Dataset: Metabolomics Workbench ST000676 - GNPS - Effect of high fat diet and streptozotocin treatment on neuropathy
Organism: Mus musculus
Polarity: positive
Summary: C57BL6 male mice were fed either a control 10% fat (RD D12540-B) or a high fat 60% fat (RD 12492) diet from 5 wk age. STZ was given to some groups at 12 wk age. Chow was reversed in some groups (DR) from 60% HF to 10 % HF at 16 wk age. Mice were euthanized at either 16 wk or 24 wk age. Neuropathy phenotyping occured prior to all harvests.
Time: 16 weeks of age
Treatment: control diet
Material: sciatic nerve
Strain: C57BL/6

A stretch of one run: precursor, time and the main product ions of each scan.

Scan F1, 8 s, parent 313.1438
-----
149.021, 1.00
91.054, 0.78
313.139, 0.55
205.083, 0.33
239.065, 0.05
296.227, 0.03
271.936, 0.03
59.062, 0.03
65.039, 0.02
121.028, 0.02
-----

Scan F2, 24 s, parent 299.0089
-----
135.002, 1.00
299.008, 0.72
217.081, 0.31
135.079, 0.21
165.076, 0.18
130.937, 0.13
186.999, 0.13
255.133, 0.12
217.006, 0.10
129.054, 0.08
-----

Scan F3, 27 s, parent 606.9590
-----
606.961, 1.00
360.961, 0.98
425.141, 0.45
427.135, 0.40
524.966, 0.34
442.959, 0.33
278.957, 0.20
136.973, 0.17
300.947, 0.17
409.171, 0.12
-----

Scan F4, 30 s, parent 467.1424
-----
467.148, 1.00
409.162, 0.22
450.150, 0.18
394.085, 0.13
303.124, 0.07
393.082, 0.07
347.091, 0.06
337.028, 0.05
407.115, 0.04
338.026, 0.04
-----

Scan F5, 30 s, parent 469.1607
-----
469.160, 1.00
409.160, 0.17
452.169, 0.16
410.166, 0.04
396.096, 0.02
388.191, 0.02
332.127, 0.01
83.061, 0.01
451.150, 0.01
378.094, 0.01
-----

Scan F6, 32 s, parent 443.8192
-----
384.045, 1.00
355.115, 0.27
88.112, 0.27
332.914, 0.27
102.122, 0.22
121.105, 0.16
328.288, 0.13
-----

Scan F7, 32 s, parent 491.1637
-----
409.160, 1.00
491.165, 0.16
431.145, 0.06
-----

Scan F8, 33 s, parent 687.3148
-----
409.162, 1.00
437.194, 0.19
687.317, 0.15
425.135, 0.02
-----

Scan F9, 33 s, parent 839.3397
-----
453.167, 1.00
425.136, 0.37
839.341, 0.15
-----

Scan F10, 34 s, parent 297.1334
-----
150.026, 1.00
133.065, 0.99
149.023, 0.94
297.135, 0.74
280.162, 0.40
206.089, 0.24
279.122, 0.20
279.231, 0.14
205.083, 0.10
280.127, 0.08
-----

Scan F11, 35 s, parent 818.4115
-----
415.212, 1.00
432.239, 0.54
387.181, 0.32
818.411, 0.29
404.208, 0.21
119.086, 0.10
281.138, 0.06
135.080, 0.03
267.123, 0.02
-----

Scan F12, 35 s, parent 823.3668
-----
437.194, 1.00
823.367, 0.32
409.163, 0.26
-----

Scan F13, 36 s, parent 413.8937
-----
119.084, 1.00
263.125, 0.93
397.056, 0.68
346.240, 0.64
88.116, 0.48
397.207, 0.46
341.208, 0.21
119.102, 0.12
-----

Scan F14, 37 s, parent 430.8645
-----
297.131, 1.00
133.064, 0.97
415.213, 0.32
279.123, 0.22
414.202, 0.16
119.088, 0.14
329.013, 0.10
105.073, 0.06
413.191, 0.05
135.078, 0.05
-----

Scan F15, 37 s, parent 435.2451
-----
418.222, 1.00
435.246, 0.25
119.086, 0.23
120.089, 0.21
229.003, 0.12
135.081, 0.08
136.083, 0.08
121.093, 0.06
183.041, 0.06
417.218, 0.04
-----

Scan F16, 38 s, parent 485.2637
-----
485.267, 1.00
71.062, 0.37
425.141, 0.05
283.178, 0.03
450.332, 0.02
425.170, 0.01
185.011, 0.01
263.061, 0.01
124.989, 0.01
425.113, 0.01
-----

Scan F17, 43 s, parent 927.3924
-----
513.178, 1.00
927.381, 0.67
867.360, 0.35
453.159, 0.07
-----

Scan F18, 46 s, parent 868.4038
-----
453.167, 1.00
454.171, 0.96
-----

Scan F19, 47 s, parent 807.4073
-----
807.399, 1.00
437.192, 0.56
421.218, 0.41
438.199, 0.26
439.197, 0.20
392.282, 0.19
393.285, 0.14
333.201, 0.06
393.191, 0.06
393.216, 0.06
-----

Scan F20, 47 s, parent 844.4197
-----
415.211, 1.00
659.599, 0.69
413.197, 0.64
432.237, 0.40
430.223, 0.37
844.407, 0.24
279.122, 0.19
263.131, 0.09
281.133, 0.08
395.190, 0.08
-----

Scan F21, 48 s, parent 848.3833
-----
416.216, 1.00
415.211, 0.70
417.218, 0.67
433.242, 0.32
434.244, 0.24
432.238, 0.23
119.086, 0.12
281.138, 0.06
282.141, 0.05
120.089, 0.05
-----

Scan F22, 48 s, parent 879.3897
-----
465.196, 1.00
465.228, 0.45
437.193, 0.35
416.214, 0.17
415.215, 0.17
433.249, 0.05
448.209, 0.04
438.200, 0.03
149.096, 0.03
432.234, 0.03
-----

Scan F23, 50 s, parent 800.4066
-----
415.210, 1.00
369.182, 0.48
386.209, 0.37
800.414, 0.36
432.238, 0.31
119.085, 0.10
313.119, 0.09
281.138, 0.07
783.414, 0.03
135.081, 0.03
-----

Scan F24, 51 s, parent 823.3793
-----
437.193, 1.00
823.379, 0.74
409.170, 0.31
438.193, 0.05
408.187, 0.03
439.204, 0.03
-----

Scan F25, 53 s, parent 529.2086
-----
473.144, 1.00
529.206, 0.53
409.174, 0.18
-----

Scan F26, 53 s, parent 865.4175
-----
451.208, 1.00
865.411, 0.62
437.194, 0.37
453.165, 0.08
451.153, 0.04
-----

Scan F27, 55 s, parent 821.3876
-----
437.193, 1.00
407.183, 0.90
821.388, 0.62
453.171, 0.03
479.241, 0.03
-----

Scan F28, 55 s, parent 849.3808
-----
435.175, 1.00
437.194, 0.93
849.384, 0.81
416.210, 0.10
417.214, 0.09
453.162, 0.06
789.110, 0.05
465.226, 0.04
415.212, 0.04
787.088, 0.03
-----

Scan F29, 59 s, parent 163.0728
-----
105.034, 1.00
163.073, 0.98
77.040, 0.51
51.026, 0.05
102.089, 0.04
-----

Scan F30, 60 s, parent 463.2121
-----
463.213, 1.00
59.063, 0.21
422.179, 0.08
446.240, 0.05
433.179, 0.04
403.123, 0.04
403.202, 0.04
381.107, 0.03
418.212, 0.03
380.955, 0.03
-----

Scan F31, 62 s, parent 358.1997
-----
358.201, 1.00
341.096, 0.60
313.145, 0.23
256.963, 0.20
149.023, 0.13
205.089, 0.08
91.055, 0.07
291.229, 0.05
59.062, 0.05
323.262, 0.04
-----

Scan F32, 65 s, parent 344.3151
-----
327.079, 1.00
327.009, 0.33
344.317, 0.28
295.228, 0.24
327.253, 0.15
250.998, 0.14
174.991, 0.12
98.984, 0.11
327.192, 0.10
267.231, 0.07
-----

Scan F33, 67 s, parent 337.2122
-----
337.212, 1.00
59.063, 0.82
133.065, 0.23
159.115, 0.10
279.093, 0.06
187.120, 0.05
187.108, 0.05
320.255, 0.04
157.098, 0.04
105.071, 0.03
-----

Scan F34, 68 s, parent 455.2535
-----
455.252, 1.00
59.062, 0.31
314.239, 0.04
438.275, 0.01
438.358, 0.01
119.087, 0.01
419.392, 0.01
414.266, 0.01
-----

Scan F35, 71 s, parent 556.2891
-----
556.291, 1.00
257.137, 0.43
380.145, 0.29
522.285, 0.21
398.161, 0.18
371.224, 0.10
397.159, 0.08
273.135, 0.08
415.266, 0.08
285.061, 0.08
-----

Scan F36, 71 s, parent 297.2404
-----
149.023, 1.00
150.026, 0.92
280.163, 0.40
206.091, 0.22
279.231, 0.19
205.084, 0.10
261.222, 0.06
122.032, 0.05
133.063, 0.03
95.086, 0.03
-----

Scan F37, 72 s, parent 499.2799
-----
499.281, 1.00
59.063, 0.12
103.085, 0.06
400.267, 0.06
481.185, 0.04
440.230, 0.04
101.110, 0.03
102.126, 0.03
379.002, 0.03
313.266, 0.02
-----

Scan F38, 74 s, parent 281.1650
-----
151.027, 1.00
150.025, 0.77
149.022, 0.57
281.165, 0.23
207.088, 0.17
263.231, 0.06
206.083, 0.06
205.086, 0.05
121.028, 0.04
123.031, 0.03
-----

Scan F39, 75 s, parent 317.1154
-----
317.115, 1.00
256.963, 0.33
282.247, 0.19
300.260, 0.16
264.237, 0.11
282.265, 0.08
256.257, 0.06
98.975, 0.06
246.228, 0.06
298.950, 0.04
-----

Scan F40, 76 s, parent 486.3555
-----
486.355, 1.00
88.111, 0.37
469.252, 0.04
399.264, 0.04
469.265, 0.03
299.152, 0.02
469.365, 0.02
173.132, 0.01
399.241, 0.01
427.224, 0.01
-----

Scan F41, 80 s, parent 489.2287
-----
489.225, 1.00
59.062, 0.24
472.275, 0.17
249.110, 0.14
250.114, 0.12
133.063, 0.09
416.216, 0.08
119.084, 0.06
431.181, 0.06
310.181, 0.03
-----

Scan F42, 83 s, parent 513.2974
-----
513.299, 1.00
453.155, 0.58
59.063, 0.09
431.158, 0.08
454.248, 0.07
471.181, 0.03
454.224, 0.03
453.183, 0.03
408.834, 0.03
99.090, 0.02
-----

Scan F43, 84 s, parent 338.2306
-----
59.062, 1.00
338.231, 0.91
60.068, 0.26
60.083, 0.12
256.964, 0.11
170.103, 0.09
279.158, 0.08
321.210, 0.07
149.024, 0.06
275.198, 0.06
-----

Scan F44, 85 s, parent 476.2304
-----
431.173, 1.00
476.235, 0.61
435.113, 0.15
459.283, 0.10
375.106, 0.05
459.331, 0.03
271.199, 0.02
133.087, 0.02
-----

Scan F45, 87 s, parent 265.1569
-----
265.160, 1.00
149.023, 0.64
159.081, 0.35
131.086, 0.12
115.057, 0.10
247.152, 0.07
116.061, 0.07
205.089, 0.05
91.058, 0.05
144.048, 0.04
-----

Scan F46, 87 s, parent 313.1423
-----
149.024, 1.00
91.055, 0.94
205.086, 0.40
295.201, 0.09
121.029, 0.05
59.064, 0.05
239.072, 0.05
295.224, 0.04
65.042, 0.04
295.264, 0.03
-----

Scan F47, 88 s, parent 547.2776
-----
547.279, 1.00
530.375, 0.34
59.063, 0.10
119.087, 0.06
383.143, 0.05
133.087, 0.04
184.072, 0.04
529.251, 0.04
529.365, 0.03
292.228, 0.03
-----

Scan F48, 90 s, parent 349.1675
-----
349.169, 1.00
267.161, 0.54
308.187, 0.18
285.172, 0.07
195.122, 0.05
71.062, 0.03
289.133, 0.03
289.170, 0.03
332.284, 0.02
331.949, 0.02
-----

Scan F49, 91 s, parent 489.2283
-----
489.225, 1.00
105.071, 0.15
59.062, 0.15
369.165, 0.10
249.111, 0.05
119.088, 0.04
383.140, 0.04
429.138, 0.04
472.278, 0.04
119.049, 0.04
-----

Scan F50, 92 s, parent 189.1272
-----
189.125, 1.00
133.064, 0.98
105.070, 0.17
79.056, 0.07
103.051, 0.05
159.098, 0.05
88.117, 0.05
173.109, 0.03
171.097, 0.03
137.054, 0.03
-----

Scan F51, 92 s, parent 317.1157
-----
317.114, 1.00
256.967, 0.16
300.270, 0.05
98.972, 0.04
300.182, 0.03
299.255, 0.02
257.218, 0.02
240.237, 0.02
175.032, 0.02
95.087, 0.01
-----

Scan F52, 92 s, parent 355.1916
-----
355.187, 1.00
273.180, 0.64
59.063, 0.43
187.119, 0.28
159.115, 0.26
279.151, 0.24
119.081, 0.21
338.269, 0.20
305.246, 0.14
133.064, 0.14
-----

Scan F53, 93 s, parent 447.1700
-----
447.166, 1.00
267.161, 0.51
327.185, 0.30
391.109, 0.10
327.224, 0.05
223.053, 0.04
387.240, 0.04
259.003, 0.04
285.166, 0.04
387.202, 0.03
-----

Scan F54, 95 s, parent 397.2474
-----
397.249, 1.00
59.063, 0.41
133.066, 0.14
263.135, 0.10
256.962, 0.07
271.168, 0.06
361.307, 0.05
119.088, 0.05
119.024, 0.05
379.318, 0.05
-----

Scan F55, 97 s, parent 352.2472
-----
352.243, 1.00
74.098, 0.95
335.285, 0.11
293.179, 0.10
149.018, 0.08
335.209, 0.06
274.976, 0.06
59.063, 0.05
88.113, 0.04
-----

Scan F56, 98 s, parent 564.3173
-----
564.319, 1.00
88.113, 0.24
547.267, 0.11
435.174, 0.04
119.085, 0.04
491.162, 0.03
547.223, 0.03
506.256, 0.02
413.191, 0.02
133.064, 0.02
-----

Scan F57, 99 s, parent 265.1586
-----
149.023, 1.00
159.080, 0.35
131.086, 0.21
116.060, 0.09
205.083, 0.08
163.012, 0.05
91.055, 0.05
121.031, 0.04
205.100, 0.04
115.051, 0.04
-----

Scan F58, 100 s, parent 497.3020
-----
184.072, 1.00
479.331, 0.54
185.076, 0.28
104.107, 0.22
105.109, 0.08
314.278, 0.06
125.000, 0.05
495.762, 0.04
86.096, 0.04
166.061, 0.03
-----

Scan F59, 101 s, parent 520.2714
-----
503.241, 1.00
461.252, 0.41
249.109, 0.14
460.260, 0.08
105.071, 0.08
119.087, 0.07
462.290, 0.06
460.238, 0.05
104.106, 0.05
383.149, 0.04
-----

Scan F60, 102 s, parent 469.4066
-----
284.179, 1.00
283.175, 0.95
452.366, 0.58
133.086, 0.26
89.060, 0.18
177.111, 0.13
134.089, 0.09
178.117, 0.08
90.063, 0.04
239.150, 0.04
-----
